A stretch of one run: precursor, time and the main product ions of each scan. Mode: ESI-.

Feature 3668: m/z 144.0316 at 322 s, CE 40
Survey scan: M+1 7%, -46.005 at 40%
# m/z	int [%]
61.9886	18
84.9388	13
87.9905	4
90.0099	7
99.9258	96
100.9338	48
117.0209	12
125.9658	11
144.0318	100

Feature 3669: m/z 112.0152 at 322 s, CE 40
# m/z	int [%]
68.0019	19
112.0153	100

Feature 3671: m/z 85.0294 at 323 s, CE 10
# m/z	int [%]
84.9512	10
84.9907	45
85.0044	100
85.0294	9

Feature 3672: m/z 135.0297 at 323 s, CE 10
# m/z	int [%]
108.0317	67
135.0302	100

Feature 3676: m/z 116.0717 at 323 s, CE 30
# m/z	int [%]
99.9259	100
116.0718	53

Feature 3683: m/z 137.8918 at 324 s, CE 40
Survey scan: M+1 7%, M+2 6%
# m/z	int [%]
100.9263	4
137.8919	100

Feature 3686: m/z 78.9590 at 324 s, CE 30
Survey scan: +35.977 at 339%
# m/z	int [%]
56.6280	3
78.9591	100

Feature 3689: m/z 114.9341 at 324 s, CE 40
# m/z	int [%]
71.0139	2
84.9388	2
97.9314	22
99.9260	2
112.9370	1
114.9342	100

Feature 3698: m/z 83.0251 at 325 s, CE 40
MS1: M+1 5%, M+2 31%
# m/z	int [%]
56.8939	4
83.0251	100

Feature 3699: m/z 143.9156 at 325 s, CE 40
# m/z	int [%]
61.9884	80
62.9693	4
75.8872	5
90.0097	10
99.9258	100
117.0208	11
143.9162	15

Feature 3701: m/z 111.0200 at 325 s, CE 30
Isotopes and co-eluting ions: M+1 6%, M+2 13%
# m/z	int [%]
56.0138	14
111.0205	100

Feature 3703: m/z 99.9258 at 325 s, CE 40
# m/z	int [%]
67.7029	2
67.9248	2
69.6535	2
76.8201	2
87.1803	2
99.9259	100

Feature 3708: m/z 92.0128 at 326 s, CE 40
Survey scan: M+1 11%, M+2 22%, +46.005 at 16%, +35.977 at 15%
# m/z	int [%]
65.0146	93
66.0100	100

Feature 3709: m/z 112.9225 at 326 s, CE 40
# m/z	int [%]
68.9958	100
73.8777	8
104.0962	9
112.9230	33

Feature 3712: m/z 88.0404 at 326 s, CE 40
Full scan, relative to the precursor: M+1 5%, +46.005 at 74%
# m/z	int [%]
74.9412	4
88.0404	100

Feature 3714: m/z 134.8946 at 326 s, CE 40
# m/z	int [%]
66.0099	2
93.0206	1
99.9259	4
108.0318	1
134.8949	100

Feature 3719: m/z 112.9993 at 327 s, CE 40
# m/z	int [%]
68.9960	100
112.9994	53

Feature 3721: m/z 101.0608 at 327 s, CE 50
# m/z	int [%]
73.0297	7
101.0609	100

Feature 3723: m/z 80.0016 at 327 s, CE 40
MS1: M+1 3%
# m/z	int [%]
74.0059	2
80.0017	100

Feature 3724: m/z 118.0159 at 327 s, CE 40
# m/z	int [%]
66.0096	2
74.0247	7
90.0097	13
100.9259	100
118.0158	42

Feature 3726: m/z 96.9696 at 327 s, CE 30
# m/z	int [%]
78.9591	100
82.9017	3
96.9696	62

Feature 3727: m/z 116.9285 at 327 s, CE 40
# m/z	int [%]
66.0099	1
74.0248	7
90.0101	11
100.9260	100
116.9284	3

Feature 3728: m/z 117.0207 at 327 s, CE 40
# m/z	int [%]
99.9260	100
117.0209	11

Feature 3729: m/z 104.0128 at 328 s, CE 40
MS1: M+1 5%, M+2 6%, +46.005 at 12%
# m/z	int [%]
53.3650	5
54.0605	5
55.3708	5
60.2799	5
65.7052	5
71.1304	5
74.0248	7
104.0129	100

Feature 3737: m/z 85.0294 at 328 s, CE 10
# m/z	int [%]
57.9933	33
85.0293	100

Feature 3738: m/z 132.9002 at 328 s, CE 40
# m/z	int [%]
71.0140	5
97.9316	4
100.9336	4
115.0037	7
115.9210	6
132.9004	100

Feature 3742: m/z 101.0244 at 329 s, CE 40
# m/z	int [%]
73.0296	64
101.0249	100

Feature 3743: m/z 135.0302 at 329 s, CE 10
# m/z	int [%]
66.0097	64
108.0314	100
135.0305	88

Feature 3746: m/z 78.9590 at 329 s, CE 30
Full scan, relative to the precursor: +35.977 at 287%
# m/z	int [%]
78.2501	3
78.9190	37
78.9591	100
79.0176	6

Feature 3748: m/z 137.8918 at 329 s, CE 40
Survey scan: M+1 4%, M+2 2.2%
# m/z	int [%]
79.0620	2
100.9259	3
137.8919	100

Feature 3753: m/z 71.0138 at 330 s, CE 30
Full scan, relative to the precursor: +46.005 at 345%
# m/z	int [%]
71.0141	100

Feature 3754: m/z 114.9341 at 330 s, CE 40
# m/z	int [%]
73.9366	1
84.9389	1
97.9313	21
99.9259	1
114.9341	100

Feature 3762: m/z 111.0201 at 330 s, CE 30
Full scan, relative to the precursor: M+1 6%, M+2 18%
# m/z	int [%]
60.0722	11
68.0257	22
111.0204	100

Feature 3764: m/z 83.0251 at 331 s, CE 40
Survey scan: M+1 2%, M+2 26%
# m/z	int [%]
81.0353	5
83.0252	100

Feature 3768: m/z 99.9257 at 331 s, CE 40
# m/z	int [%]
62.2750	2
69.4774	2
73.5519	2
75.7709	3
99.9259	100

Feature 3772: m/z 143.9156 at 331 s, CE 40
# m/z	int [%]
50.0630	4
61.9884	99
99.9258	100
117.0210	10
143.9160	12

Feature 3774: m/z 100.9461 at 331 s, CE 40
# m/z	int [%]
60.9385	4
100.9461	100

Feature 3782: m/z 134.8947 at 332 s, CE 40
# m/z	int [%]
66.0099	3
93.0208	1
99.9260	4
108.0318	1
134.8949	100

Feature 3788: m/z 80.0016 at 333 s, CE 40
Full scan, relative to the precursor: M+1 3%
# m/z	int [%]
56.7616	2
80.0016	100

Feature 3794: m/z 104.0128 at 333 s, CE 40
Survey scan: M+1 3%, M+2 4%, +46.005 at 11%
# m/z	int [%]
53.1011	5
53.3614	5
104.0128	100

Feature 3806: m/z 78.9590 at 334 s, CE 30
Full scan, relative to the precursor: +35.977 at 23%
# m/z	int [%]
78.9191	3
78.9591	100
79.0176	1

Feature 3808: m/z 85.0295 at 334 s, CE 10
# m/z	int [%]
84.9514	6
84.9908	100
85.0044	98
85.0295	6

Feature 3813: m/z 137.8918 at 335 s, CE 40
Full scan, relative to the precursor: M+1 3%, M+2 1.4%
# m/z	int [%]
100.9261	4
137.8918	100

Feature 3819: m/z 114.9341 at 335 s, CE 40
# m/z	int [%]
71.0138	1
84.9389	3
97.9315	22
99.9258	4
114.9343	100

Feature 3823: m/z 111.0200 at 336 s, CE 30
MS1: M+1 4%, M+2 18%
# m/z	int [%]
68.0256	16
83.9479	9
111.0204	100

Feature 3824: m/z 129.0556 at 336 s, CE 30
# m/z	int [%]
85.0296	70
129.0572	100

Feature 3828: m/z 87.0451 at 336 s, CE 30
# m/z	int [%]
51.2125	32
56.2446	30
71.7265	35
87.0454	100

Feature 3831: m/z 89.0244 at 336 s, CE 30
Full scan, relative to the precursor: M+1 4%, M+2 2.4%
# m/z	int [%]
71.0138	3
89.0244	100

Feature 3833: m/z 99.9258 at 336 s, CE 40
# m/z	int [%]
52.5432	2
55.0536	2
87.0096	2
99.9259	100

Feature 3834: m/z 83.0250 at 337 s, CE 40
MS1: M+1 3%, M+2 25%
# m/z	int [%]
68.0018	7
79.9486	4
83.0252	100

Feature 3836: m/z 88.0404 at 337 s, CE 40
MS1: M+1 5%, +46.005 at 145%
# m/z	int [%]
71.4314	5
88.0405	100

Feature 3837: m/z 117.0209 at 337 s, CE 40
# m/z	int [%]
99.9258	100
117.0206	10

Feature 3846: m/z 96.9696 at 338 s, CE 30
# m/z	int [%]
78.9591	100
96.9696	67

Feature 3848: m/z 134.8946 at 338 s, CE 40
# m/z	int [%]
66.0098	2
93.0207	1
99.9260	4
108.0316	1
134.8949	100

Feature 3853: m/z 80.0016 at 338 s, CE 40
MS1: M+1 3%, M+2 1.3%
# m/z	int [%]
50.6731	3
65.9988	2
70.9585	2
80.0017	100

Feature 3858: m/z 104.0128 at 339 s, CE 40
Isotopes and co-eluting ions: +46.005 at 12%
# m/z	int [%]
66.0958	6
67.0646	5
67.5812	5
104.0129	100

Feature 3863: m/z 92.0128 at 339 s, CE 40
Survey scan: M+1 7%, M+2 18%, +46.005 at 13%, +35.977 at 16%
# m/z	int [%]
65.0146	59
66.0097	100

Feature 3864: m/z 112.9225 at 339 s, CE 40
# m/z	int [%]
68.9958	100
112.9229	22

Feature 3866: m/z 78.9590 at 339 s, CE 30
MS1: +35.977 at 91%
# m/z	int [%]
78.9191	7
78.9592	100
79.0176	1

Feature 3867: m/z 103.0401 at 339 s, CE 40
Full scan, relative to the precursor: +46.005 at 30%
# m/z	int [%]
51.1989	48
57.0347	52
76.0066	100
77.7904	45

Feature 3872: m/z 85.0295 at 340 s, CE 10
# m/z	int [%]
84.9513	2
84.9907	100
85.0043	82
85.0296	7

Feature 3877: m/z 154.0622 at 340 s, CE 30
# m/z	int [%]
128.8973	30
154.0623	100

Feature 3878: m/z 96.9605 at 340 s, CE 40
# m/z	int [%]
78.9591	100

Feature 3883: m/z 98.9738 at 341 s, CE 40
# m/z	int [%]
78.9591	40
80.9633	100
98.9739	57

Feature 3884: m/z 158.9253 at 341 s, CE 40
# m/z	int [%]
78.9590	92
158.9254	100

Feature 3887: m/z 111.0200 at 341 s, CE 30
# m/z	int [%]
68.0259	17
111.0205	100

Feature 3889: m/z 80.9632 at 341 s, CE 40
# m/z	int [%]
54.9420	1
80.9633	100

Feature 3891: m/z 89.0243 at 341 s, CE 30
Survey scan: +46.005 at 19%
# m/z	int [%]
68.2679	3
89.0245	100

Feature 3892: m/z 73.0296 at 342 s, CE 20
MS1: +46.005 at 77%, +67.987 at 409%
# m/z	int [%]
56.7904	93
60.4893	98
60.7770	100

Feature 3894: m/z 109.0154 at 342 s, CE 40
# m/z	int [%]
52.7942	4
61.3280	4
66.0100	7
78.1840	5
78.8976	4
109.0156	100

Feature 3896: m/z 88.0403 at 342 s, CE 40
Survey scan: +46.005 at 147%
# m/z	int [%]
84.6763	6
88.0405	100

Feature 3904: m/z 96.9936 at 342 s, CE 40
# m/z	int [%]
78.9591	100

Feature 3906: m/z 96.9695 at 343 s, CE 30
# m/z	int [%]
78.9592	100
96.9698	73

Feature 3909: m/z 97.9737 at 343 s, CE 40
# m/z	int [%]
70.0088	2
78.9590	100
79.9633	77
80.9632	22
86.0769	2
97.9739	50

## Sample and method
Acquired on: Thermo Orbitrap Exploris 120
Run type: pooled QC
Sample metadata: material: Colon; chromatography: HILIC; Atlantis Premier BEH Z-HILIC Column (2.1 × 100 mm, 1.7 μm)
Data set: Metabolic Flux Analysis of Glycolysis and the Pentose Phosphate Pathway Using U-¹³C-Glucose Stable Isotope Tracing in WT type and TIGAR-knockout HIEC-6 cells
Accession: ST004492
